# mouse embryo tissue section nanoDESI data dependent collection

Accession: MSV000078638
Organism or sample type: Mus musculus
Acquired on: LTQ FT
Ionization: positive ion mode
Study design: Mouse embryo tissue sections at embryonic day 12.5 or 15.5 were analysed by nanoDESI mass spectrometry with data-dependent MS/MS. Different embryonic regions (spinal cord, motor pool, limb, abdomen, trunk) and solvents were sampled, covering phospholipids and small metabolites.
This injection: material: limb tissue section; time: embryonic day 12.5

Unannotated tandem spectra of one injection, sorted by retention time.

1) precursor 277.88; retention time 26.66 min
#	m/z	Abundance
1	123.1095	180
2	136.8392	173
3	146.9978	240
4	148.0538	104
5	149.0558	104
6	151.1177	186
7	163.1171	165
8	164.9911	270
9	177.1972	140
10	179.0956	115
11	189.1623	122
12	191.2373	168
13	193.1495	99
14	202.9906	1000
15	205.1586	282
16	206.2122	76
17	207.2439	172
18	209.0237	245
19	217.0310	201
20	219.1423	428
21	221.1723	259
22	229.0898	73
23	231.0803	552
24	233.1864	795
25	234.2140	232
26	235.2813	231
27	238.9578	98
28	241.0436	198
29	245.1278	598
30	249.1483	200
31	251.2202	123
32	257.2402	85
33	259.0648	928
34	260.1837	251
35	261.0438	146
36	275.2649	138

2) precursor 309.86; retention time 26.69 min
#	m/z	Abundance
1	111.0908	70
2	123.0546	70
3	134.9194	61
4	137.0553	53
5	151.0469	76
6	165.0153	420
7	169.1224	55
8	179.0606	172
9	181.1319	76
10	191.1326	52
11	193.0792	58
12	195.2008	72
13	209.2296	76
14	221.2336	306
15	224.1082	56
16	225.1104	57
17	233.1020	59
18	237.1205	112
19	239.2357	51
20	241.0873	58
21	249.1327	211
22	251.2078	260
23	253.1719	57
24	263.1133	441
25	264.3179	167
26	265.2383	224
27	266.0784	108
28	267.0437	64
29	271.0594	52
30	277.1324	865
31	278.1668	113
32	281.2141	132
33	282.3201	54
34	291.1022	1000
35	292.2099	218
36	300.9462	72

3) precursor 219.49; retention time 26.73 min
#	m/z	Abundance
1	82.9540	62
2	91.0650	28
3	104.9974	27
4	121.0308	26
5	133.0036	81
6	135.0966	30
7	141.0938	48
8	145.0624	138
9	147.0381	87
10	148.0704	25
11	151.0579	156
12	159.0884	61
13	161.1663	34
14	173.0865	1000
15	174.1109	31
16	175.1314	54
17	176.0769	40
18	177.1123	104
19	181.0349	38
20	183.1560	31
21	187.0656	76
22	190.8034	114
23	192.2247	25
24	200.2019	74
25	201.0546	424
26	202.1503	107
27	203.2462	95

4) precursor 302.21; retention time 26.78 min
#	m/z	Abundance
1	90.9271	36
2	100.9718	34
3	111.0317	79
4	121.0522	48
5	143.0620	59
6	175.0396	66
7	181.0679	42
8	187.1535	88
9	189.1079	40
10	191.1589	69
11	195.0323	61
12	203.2529	54
13	215.1814	41
14	220.1716	45
15	231.2438	69
16	233.2043	89
17	234.1449	33
18	235.2469	48
19	240.2714	1000
20	241.2735	195
21	242.1780	35
22	242.9741	84
23	245.2646	219
24	251.1746	40
25	253.1059	49
26	255.1389	270
27	256.2681	86
28	257.0640	142
29	259.2746	50
30	265.1407	93
31	269.1267	139
32	271.2816	216
33	283.1145	104
34	284.2701	534
35	285.2486	216
36	294.9031	38

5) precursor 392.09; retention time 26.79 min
#	m/z	Abundance
1	149.1546	1000
2	150.1165	39
3	167.0710	218
4	249.1405	51
5	260.2463	65
6	260.9127	109
7	277.2628	64
8	279.0379	390
9	280.1969	37
10	281.2896	53
11	289.1173	35
12	293.1969	66
13	294.3621	24
14	295.3503	34
15	301.1102	35
16	303.2818	41
17	317.1763	39
18	319.1722	21
19	323.1924	36
20	331.1837	62
21	333.1951	133
22	335.2683	74
23	345.2725	77
24	347.2553	63
25	349.1567	25
26	355.1318	48
27	359.2810	115
28	361.1170	123
29	373.1090	140
30	373.9856	140
31	375.2182	114

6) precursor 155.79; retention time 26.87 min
#	m/z	Abundance
1	56.9752	21
2	73.9809	28
3	81.1082	68
4	83.0927	21
5	93.0586	80
6	93.9322	25
7	94.9795	333
8	96.0808	33
9	97.0706	80
10	111.1252	95
11	112.0674	63
12	113.1533	45
13	114.1478	41
14	122.9920	619
15	124.1078	53
16	125.1429	38
17	127.1612	87
18	128.1022	29
19	136.9758	1000
20	138.0222	259

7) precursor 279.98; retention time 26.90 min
#	m/z	Abundance
1	123.0990	45
2	125.0294	57
3	135.1119	39
4	136.9141	87
5	149.0088	317
6	151.0374	43
7	153.1599	38
8	163.0703	47
9	165.0726	76
10	167.1371	60
11	177.1957	51
12	179.1853	89
13	181.0852	64
14	191.0986	63
15	195.1897	47
16	203.1413	31
17	205.1062	1000
18	207.2312	91
19	219.1014	85
20	221.0625	302
21	222.0845	26
22	223.1965	106
23	233.0420	212
24	234.1434	28
25	235.2417	156
26	236.2375	57
27	243.2064	41
28	247.2589	63
29	249.1992	84
30	251.0680	54
31	261.1247	427
32	261.9935	60
33	263.1522	41
34	264.1735	49
35	265.1421	142
36	277.2695	88

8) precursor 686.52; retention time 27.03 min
#	m/z	Abundance
1	317.3289	205
2	404.0293	220
3	405.2147	299
4	428.9279	376
5	431.4117	346
6	439.4587	187
7	515.5853	275
8	541.3439	333
9	545.3639	186
10	555.6221	214
11	564.0892	408
12	565.2513	212
13	569.3143	175
14	571.3820	250
15	573.3071	423
16	597.6699	232
17	599.3672	264
18	600.5583	186
19	605.5236	277
20	606.4049	212
21	615.9205	194
22	624.6829	178
23	626.5234	439
24	627.4955	268
25	628.5895	256
26	629.3952	187
27	639.1063	585
28	641.3496	242
29	642.1456	262
30	653.5320	648
31	654.6044	297
32	655.4711	360
33	657.3615	290
34	667.4938	845
35	668.4536	1000
36	669.5341	535

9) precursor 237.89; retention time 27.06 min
#	m/z	Abundance
1	123.0539	289
2	126.1279	79
3	127.1620	40
4	132.8623	122
5	133.9298	51
6	134.9824	51
7	136.1403	263
8	137.0926	111
9	140.9785	38
10	149.0383	77
11	155.1797	167
12	161.0264	67
13	162.9761	113
14	165.1502	98
15	167.0921	76
16	168.2131	50
17	169.1047	68
18	170.2055	51
19	171.0820	58
20	177.0145	364
21	178.0962	42
22	179.1555	309
23	181.0810	72
24	191.1271	246
25	192.0141	52
26	193.1643	517
27	194.0820	115
28	195.0814	199
29	201.1852	108
30	203.0643	69
31	205.1692	409
32	207.2462	153
33	209.1681	81
34	219.0496	592
35	219.9894	153
36	221.0517	1000

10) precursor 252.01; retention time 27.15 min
#	m/z	Abundance
1	111.1313	27
2	124.9777	44
3	133.0903	22
4	137.1582	61
5	141.0018	75
6	163.0422	31
7	165.0699	59
8	167.0371	33
9	175.0312	49
10	179.1330	88
11	181.1463	29
12	191.0623	90
13	193.1107	301
14	195.0775	28
15	205.1020	78
16	207.0447	1000
17	208.1024	73
18	209.2240	37
19	215.1860	24
20	219.1806	64
21	220.2787	26
22	223.1506	47
23	233.1963	209
24	234.1398	154
25	234.9900	29

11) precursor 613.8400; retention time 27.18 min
#	m/z	Abundance
1	355.1138	818
2	356.1944	112
3	357.2949	21
4	358.1731	27
5	359.4186	22
6	409.2761	27
7	413.1118	22
8	466.2790	50
9	484.2039	1000
10	485.2121	102
11	488.2437	20
12	538.2649	22
13	566.7502	35
14	567.6777	46
15	580.7300	21
16	581.6061	30
17	595.1832	210
18	596.1855	70

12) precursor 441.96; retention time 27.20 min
#	m/z	Abundance
1	171.0791	27
2	307.3043	21
3	315.1104	342
4	316.0889	70
5	372.9850	30
6	395.1815	57
7	397.3103	25
8	399.2169	1000
9	405.2408	21
10	408.4846	41
11	409.4036	26
12	413.2326	131
13	415.3702	54
14	423.2213	52
15	424.2505	45
16	427.4025	26

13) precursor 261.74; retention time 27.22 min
#	m/z	Abundance
1	80.8923	54
2	111.0148	50
3	124.9608	61
4	127.0184	65
5	135.0719	715
6	138.9886	61
7	142.9843	173
8	147.0611	58
9	149.1197	143
10	160.9831	54
11	163.1377	60
12	165.0402	49
13	171.0252	70
14	172.9048	49
15	173.9648	49
16	175.2203	59
17	176.1744	49
18	185.0728	48
19	189.0624	161
20	191.2067	49
21	193.1355	120
22	200.2327	373
23	201.1731	179
24	203.0917	978
25	205.2567	95
26	214.2247	115
27	215.1714	289
28	217.1521	229
29	222.9932	76
30	225.0334	58
31	229.1581	325
32	231.0972	56
33	233.1441	139
34	243.1202	1000
35	244.1002	387
36	245.0467	77

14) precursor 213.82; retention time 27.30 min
#	m/z	Abundance
1	83.0370	53
2	120.0476	48
3	125.0763	75
4	127.0999	92
5	129.0029	34
6	135.0647	24
7	136.9961	71
8	138.9237	161
9	150.9784	34
10	153.0949	401
11	154.1345	26
12	155.0224	50
13	163.0807	42
14	165.0520	22
15	166.0780	27
16	167.0285	113
17	167.9527	41
18	169.1056	274
19	170.0972	26
20	171.0116	42
21	177.1183	70
22	178.1084	26
23	181.0382	1000
24	182.1324	75
25	183.1999	68
26	187.1373	22
27	195.0170	739
28	196.1234	104
29	199.2200	28

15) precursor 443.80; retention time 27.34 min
#	m/z	Abundance
1	315.3660	51
2	316.2793	108
3	385.1239	26
4	397.0584	31
5	399.2347	1000
6	400.2189	384
7	401.2317	50
8	411.3610	31
9	413.2836	164
10	414.2464	56
11	415.2930	74
12	416.2814	20
13	424.6766	56
14	425.4612	23
15	427.3401	24

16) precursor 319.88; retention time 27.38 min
#	m/z	Abundance
1	193.0984	24
2	203.0890	24
3	205.0396	42
4	207.0385	42
5	219.2806	25
6	221.0365	30
7	231.2649	22
8	246.9265	30
9	251.0521	35
10	256.3063	71
11	257.2879	433
12	259.2686	38
13	261.1667	92
14	263.1661	26
15	273.1072	73
16	275.2196	76
17	277.1697	26
18	287.2924	1000
19	288.3419	38
20	301.2015	303
21	302.1798	52
22	303.2850	34
23	310.3461	28

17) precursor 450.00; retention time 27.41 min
#	m/z	Abundance
1	199.1326	180
2	215.0493	178
3	243.2763	80
4	279.2463	67
5	307.3309	254
6	313.0793	89
7	319.0934	73
8	321.2266	103
9	325.0988	70
10	335.2477	86
11	337.2384	1000
12	338.1949	142
13	345.2792	64
14	350.7620	62
15	359.2957	92
16	360.9790	104
17	362.3857	64
18	369.2917	63
19	381.2765	158
20	387.2442	106
21	389.3292	233
22	390.4599	85
23	391.3480	201
24	403.1067	235
25	404.0195	95
26	405.1942	183
27	406.1007	68
28	406.8468	62
29	413.1389	106
30	417.3467	453
31	418.3791	129
32	430.4571	71
33	431.3760	458
34	432.4007	177
35	433.1646	63
36	448.4604	120

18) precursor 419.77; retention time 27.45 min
#	m/z	Abundance
1	126.8989	126
2	149.0573	313
3	155.0603	36
4	171.0941	94
5	203.2164	40
6	261.0691	50
7	274.9905	378
8	277.2751	444
9	289.0332	37
10	293.1976	1000
11	294.2642	148
12	295.1096	76
13	299.2869	51
14	305.3041	207
15	321.3064	129
16	329.3373	123
17	331.1998	48
18	333.1302	100
19	334.2287	56
20	351.0163	127
21	357.2963	36
22	359.1779	191
23	360.2661	47
24	361.3454	168
25	373.0078	291
26	374.1313	54
27	375.2668	129
28	376.2024	55
29	376.9218	51
30	383.0261	96
31	387.2897	427
32	388.3307	64
33	389.2876	35
34	390.7047	43
35	401.1208	406
36	402.2713	101

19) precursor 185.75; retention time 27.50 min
#	m/z	Abundance
1	85.1028	23
2	92.9748	39
3	97.0923	26
4	99.0312	60
5	100.1389	24
6	109.1128	46
7	111.1377	130
8	113.0680	20
9	124.9862	108
10	127.1030	63
11	135.1450	39
12	139.0125	95
13	141.0676	144
14	143.0953	52
15	144.1225	26
16	149.1963	72
17	153.0361	1000
18	154.0715	41
19	157.0595	297
20	158.0593	46
21	167.0247	965
22	168.0764	188
23	171.0562	22

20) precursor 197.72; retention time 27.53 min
#	m/z	Abundance
1	81.0110	39
2	83.0511	273
3	85.0044	44
4	94.1067	40
5	95.0199	38
6	97.0261	45
7	109.0907	42
8	111.1072	82
9	113.1141	66
10	122.0121	147
11	123.0788	291
12	124.0577	30
13	125.0903	425
14	131.0129	74
15	135.1681	42
16	136.1627	104
17	137.0969	249
18	138.0465	42
19	139.1121	244
20	140.0964	27
21	150.9886	150
22	152.1980	99
23	153.0361	265
24	154.0273	156
25	155.1424	99
26	157.1366	36
27	161.1550	41
28	163.0808	44
29	165.0524	1000
30	166.1070	206
31	167.0115	77
32	179.0090	723
33	180.0191	407
34	181.1490	132
35	183.1481	74
36	184.2063	51

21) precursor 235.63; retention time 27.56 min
#	m/z	Abundance
1	90.8968	50
2	98.9429	59
3	104.9439	91
4	123.1130	33
5	133.1395	27
6	147.0973	25
7	149.0580	41
8	155.2008	30
9	159.0888	142
10	161.0901	47
11	162.9677	1000
12	164.0764	25
13	167.0363	156
14	175.0719	207
15	176.1875	20
16	177.2117	73
17	189.0816	208
18	191.2211	72
19	193.1870	39
20	195.1049	26
21	203.1061	408
22	204.0337	21
23	207.0863	168
24	217.0188	419
25	218.0950	91
26	219.2584	24

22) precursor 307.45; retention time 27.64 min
#	m/z	Abundance
1	129.9868	646
2	135.0457	76
3	149.0423	65
4	164.9164	115
5	179.2086	74
6	181.1485	65
7	191.0152	112
8	193.1427	195
9	195.1402	81
10	219.1831	104
11	220.8459	75
12	222.0917	61
13	233.1298	243
14	234.2146	71
15	235.0929	183
16	239.0326	484
17	243.1714	60
18	247.2048	327
19	249.2052	516
20	250.2600	63
21	251.3012	66
22	258.2498	77
23	259.2021	108
24	261.2153	391
25	262.2393	58
26	263.2256	297
27	264.1354	103
28	265.2601	68
29	270.9827	188
30	275.1284	435
31	275.7619	242
32	278.2990	66
33	279.1952	104
34	289.0030	1000
35	290.2292	139
36	299.2479	80

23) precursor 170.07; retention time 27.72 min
#	m/z	Abundance
1	57.0199	51
2	57.9845	25
3	68.9461	130
4	74.9423	69
5	79.9041	30
6	80.9806	159
7	82.0731	24
8	83.0573	36
9	84.1199	21
10	85.0815	42
11	87.8794	43
12	95.0632	750
13	96.0062	48
14	99.0962	61
15	106.9684	96
16	110.1028	383
17	111.1219	251
18	112.1406	31
19	113.0498	105
20	123.0037	229
21	124.0688	178
22	125.0935	531
23	126.0905	49
24	127.1540	23
25	129.0901	36
26	136.9656	518
27	138.0805	529
28	139.0119	105
29	141.0992	122
30	142.1858	145
31	151.0260	647
32	152.0005	1000
33	153.0808	273
34	154.0350	91
35	155.0242	74
36	160.9196	48

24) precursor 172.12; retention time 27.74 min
#	m/z	Abundance
1	62.9912	43
2	67.0477	23
3	70.0581	43
4	71.0306	111
5	72.0571	27
6	75.0752	25
7	80.9857	40
8	83.0590	123
9	85.0016	254
10	87.1181	49
11	95.0434	78
12	101.9942	30
13	103.0484	35
14	110.0817	1000
15	110.9796	615
16	112.0606	68
17	112.9359	224
18	114.0078	46
19	116.0343	81
20	123.0738	59
21	124.1455	79
22	125.1409	199
23	127.0193	214
24	128.9933	91
25	129.8834	48
26	139.0660	535
27	140.0123	75
28	141.0530	135
29	143.0539	264
30	144.0191	91
31	145.1442	129
32	152.9701	841
33	153.8832	783
34	155.0809	339
35	156.1291	53
36	162.1499	50

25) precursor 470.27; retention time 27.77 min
#	m/z	Abundance
1	170.9174	81
2	189.1290	76
3	269.1634	47
4	311.2210	39
5	313.2726	53
6	315.2095	66
7	329.2136	1000
8	330.2303	182
9	343.1889	67
10	346.0883	84
11	349.9434	44
12	351.3639	56
13	353.2502	53
14	379.0880	38
15	391.4053	51
16	397.1174	45
17	401.1747	107
18	403.1396	39
19	406.9012	50
20	409.3442	102
21	411.2749	60
22	412.2910	49
23	413.2688	81
24	423.3564	166
25	424.1947	98
26	425.4204	107
27	431.4561	35
28	433.2670	43
29	437.2773	239
30	438.2903	161
31	439.4597	54
32	442.8206	37
33	450.4883	75
34	451.3133	323
35	452.3216	98
36	453.3893	92

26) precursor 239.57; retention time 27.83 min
#	m/z	Abundance
1	109.0174	21
2	111.0302	41
3	126.1175	23
4	135.0053	120
5	141.1086	31
6	151.0524	39
7	153.0447	447
8	154.0655	27
9	163.1293	86
10	164.8673	26
11	167.1071	209
12	171.0724	27
13	179.1500	57
14	181.1723	31
15	183.1227	32
16	193.1185	45
17	195.0249	1000
18	196.1702	54
19	203.0092	52
20	207.0839	219
21	208.1677	22
22	221.1199	256
23	222.1334	43

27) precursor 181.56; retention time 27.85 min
#	m/z	Abundance
1	56.9315	22
2	67.0382	29
3	121.1419	38
4	123.0373	1000
5	124.1367	59
6	135.1147	54
7	136.0327	69
8	136.9473	55
9	137.9610	32
10	139.0560	37
11	149.0236	68
12	153.0997	43
13	163.1518	306
14	164.1073	108
15	165.0328	134

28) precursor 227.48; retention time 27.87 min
#	m/z	Abundance
1	125.0374	25
2	141.0389	260
3	153.1324	22
4	158.8799	230
5	180.9987	58
6	182.9359	1000
7	195.1932	116
8	209.1082	67

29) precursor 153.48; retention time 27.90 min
#	m/z	Abundance
1	57.0540	34
2	66.9738	30
3	69.0359	153
4	72.0533	25
5	79.0562	35
6	81.0786	39
7	93.0768	154
8	95.0710	173
9	97.0463	54
10	107.0639	126
11	109.1287	304
12	111.0999	126
13	112.1268	28
14	121.0411	51
15	122.0710	89
16	124.9577	125
17	134.9944	1000
18	136.0898	299
19	137.0042	24
20	137.9581	20
21	139.0334	23

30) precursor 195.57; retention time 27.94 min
#	m/z	Abundance
1	69.1023	45
2	80.9037	208
3	84.9467	36
4	89.1070	43
5	95.0587	21
6	97.1310	96
7	105.1098	35
8	109.1385	48
9	111.1441	46
10	120.9045	218
11	123.0745	38
12	125.0492	22
13	134.0399	276
14	135.0088	596
15	136.0630	71
16	137.1022	169
17	137.9835	23
18	139.0107	246
19	147.0707	22
20	147.9864	88
21	148.9802	396
22	150.0973	43
23	151.1338	174
24	152.1523	68
25	153.1383	59
26	162.9968	1000
27	164.0330	62
28	164.9162	45
29	166.0637	41
30	167.1287	96
31	168.1498	30
32	177.0787	723
33	178.0367	342
34	179.1030	43
35	180.0673	20
36	186.0631	24

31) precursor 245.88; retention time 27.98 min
#	m/z	Abundance
1	81.0613	90
2	84.9979	201
3	88.0467	81
4	111.0278	173
5	125.0594	188
6	126.9341	95
7	133.1313	82
8	139.0264	150
9	141.0535	461
10	143.1059	88
11	155.1428	92
12	157.0313	105
13	169.0557	87
14	171.1558	204
15	173.0368	150
16	174.1080	100
17	175.1323	117
18	177.0920	469
19	184.1141	175
20	184.9452	162
21	186.1171	112
22	187.0614	420
23	199.1246	431
24	201.1789	340
25	203.2128	181
26	209.0773	168
27	211.0421	80
28	213.0220	939
29	214.0921	177
30	215.1359	118
31	217.1210	190
32	227.0027	990
33	228.1602	1000
34	229.1175	277
35	230.0345	94
36	237.9103	91

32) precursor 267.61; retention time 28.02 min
#	m/z	Abundance
1	123.1258	28
2	129.0367	20
3	137.0574	23
4	140.9117	33
5	149.0378	34
6	153.1051	46
7	163.0423	302
8	165.0080	30
9	167.1055	21
10	170.8094	22
11	179.0579	195
12	181.0477	782
13	191.0573	27
14	193.1151	64
15	195.1711	191
16	197.0597	37
17	207.1084	88
18	209.1818	179
19	211.0015	56
20	221.2011	65
21	223.0933	1000
22	224.1883	42
23	225.2571	52
24	231.0812	35
25	235.0975	125
26	238.2800	22
27	239.1088	65
28	249.1096	263
29	250.0616	70
30	250.9341	50

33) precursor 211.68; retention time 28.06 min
#	m/z	Abundance
1	80.9375	169
2	83.0873	33
3	90.9877	26
4	95.0312	31
5	97.0632	58
6	98.9432	25
7	106.9496	30
8	110.9372	39
9	114.0851	146
10	119.1374	22
11	123.0179	309
12	125.1455	346
13	126.1634	36
14	127.0189	35
15	132.9688	28
16	135.0887	58
17	136.0037	21
18	139.1504	54
19	143.1462	40
20	149.0039	166
21	149.9087	34
22	150.9598	270
23	153.0929	98
24	154.8912	38
25	163.0493	35
26	164.9468	926
27	166.0230	43
28	167.0604	1000
29	169.2086	29
30	179.0710	632
31	181.2288	50
32	183.0503	213
33	184.0867	39
34	193.0405	934
35	193.9863	284
36	195.0869	96

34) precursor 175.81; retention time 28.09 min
#	m/z	Abundance
1	59.9214	349
2	62.9306	58
3	84.9440	37
4	87.0742	23
5	93.8756	28
6	101.0694	59
7	104.9923	55
8	107.8636	72
9	112.0222	76
10	114.0320	34
11	116.1097	332
12	117.0157	29
13	119.0292	45
14	129.0509	936
15	130.0554	267
16	131.0424	894
17	131.9911	58
18	133.1687	169
19	134.1359	29
20	140.1498	35
21	143.0528	50
22	147.0820	836
23	148.1895	52
24	157.1290	1000
25	158.0483	569
26	159.1496	212
27	161.1402	40

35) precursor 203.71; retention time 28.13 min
#	m/z	Abundance
1	83.0388	24
2	111.0331	34
3	113.0964	25
4	129.1549	1000
5	133.0382	20
6	134.9972	536
7	143.0520	20
8	147.0660	53
9	157.0344	302
10	157.9671	63
11	159.0877	487
12	160.1410	37
13	161.0987	30
14	165.0512	22
15	171.0608	81
16	175.0884	510
17	176.1592	54
18	185.0219	107
19	186.1476	62
20	187.1505	25

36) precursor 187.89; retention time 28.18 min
#	m/z	Abundance
1	69.0246	197
2	71.9615	34
3	80.9216	38
4	83.0235	114
5	85.0083	31
6	86.9998	26
7	96.0435	65
8	98.9305	51
9	110.9767	929
10	111.9643	74
11	113.1355	42
12	114.1191	29
13	120.0744	42
14	124.0594	39
15	124.9514	386
16	125.9898	61
17	127.0764	135
18	129.1599	62
19	131.0028	124
20	132.0433	29
21	143.1109	572
22	144.0554	31
23	145.0817	121
24	146.0500	30
25	146.9934	32
26	155.0353	1000
27	155.9982	255
28	157.8116	33
29	159.0538	115
30	160.1145	82
31	168.9979	329
32	170.2172	201
33	171.1380	263
34	178.0292	21

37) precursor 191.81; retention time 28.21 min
#	m/z	Abundance
1	62.9328	99
2	90.8900	45
3	95.0399	95
4	100.9633	50
5	105.0489	99
6	106.0264	38
7	107.0562	137
8	109.1319	99
9	114.9368	160
10	117.1008	42
11	118.9320	144
12	121.0822	233
13	122.8688	209
14	123.9352	160
15	130.1496	85
16	131.1187	246
17	134.1646	81
18	135.1434	380
19	136.0922	30
20	145.0737	280
21	146.0700	201
22	147.1332	57
23	149.1720	259
24	149.9802	106
25	157.9166	25
26	159.0624	219
27	162.9408	269
28	164.0292	43
29	165.0485	30
30	170.0998	46
31	173.0269	1000
32	174.0596	622
33	174.9858	201
34	177.2095	58
35	181.9560	61
36	184.8275	44

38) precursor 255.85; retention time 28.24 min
#	m/z	Abundance
1	83.0181	65
2	94.9478	92
3	97.0693	106
4	111.0186	92
5	123.0739	49
6	124.9299	362
7	127.0690	92
8	136.8991	97
9	138.9351	159
10	141.0139	89
11	151.1071	61
12	153.0999	71
13	164.9893	412
14	167.0994	56
15	167.8136	137
16	169.1177	170
17	179.1073	52
18	180.1551	62
19	181.0869	56
20	183.1738	371
21	187.1604	525
22	193.0870	51
23	195.1365	271
24	197.0721	200
25	209.1704	708
26	210.1035	166
27	211.1088	669
28	212.2192	147
29	213.1875	506
30	219.1086	213
31	223.1587	681
32	226.8893	242
33	237.1341	1000
34	238.0856	102
35	239.0676	83
36	240.3024	88

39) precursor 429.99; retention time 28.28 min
#	m/z	Abundance
1	165.1755	198
2	255.1600	115
3	261.0520	165
4	284.7746	114
5	287.2079	152
6	295.0938	110
7	297.2811	175
8	299.0788	165
9	301.2043	307
10	303.3729	117
11	313.2860	150
12	315.1365	166
13	317.2529	396
14	319.1680	111
15	329.3216	132
16	339.1455	210
17	341.0972	225
18	343.0532	111
19	349.2070	147
20	357.1634	112
21	361.0364	473
22	369.2361	373
23	370.4452	179
24	371.4159	345
25	383.0217	808
26	383.8959	269
27	385.1192	443
28	386.4093	231
29	387.2863	946
30	392.9783	128
31	397.3200	566
32	398.7980	149
33	401.2583	166
34	411.2866	1000
35	412.3380	410
36	420.3382	125

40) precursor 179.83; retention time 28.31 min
#	m/z	Abundance
1	56.9506	108
2	72.9781	22
3	84.0553	34
4	95.0266	94
5	105.0761	53
6	107.0498	50
7	109.0797	104
8	109.9573	23
9	110.8468	36
10	119.0762	74
11	120.0140	113
12	121.1320	168
13	123.1611	123
14	124.1668	36
15	133.0690	236
16	134.1349	27
17	134.9831	413
18	137.1202	563
19	146.8937	121
20	149.1297	25
21	151.1570	155
22	152.1158	101
23	153.0209	101
24	159.1512	41
25	161.1038	1000
26	162.1714	312
27	163.0915	74
28	164.9323	63
29	170.0543	34
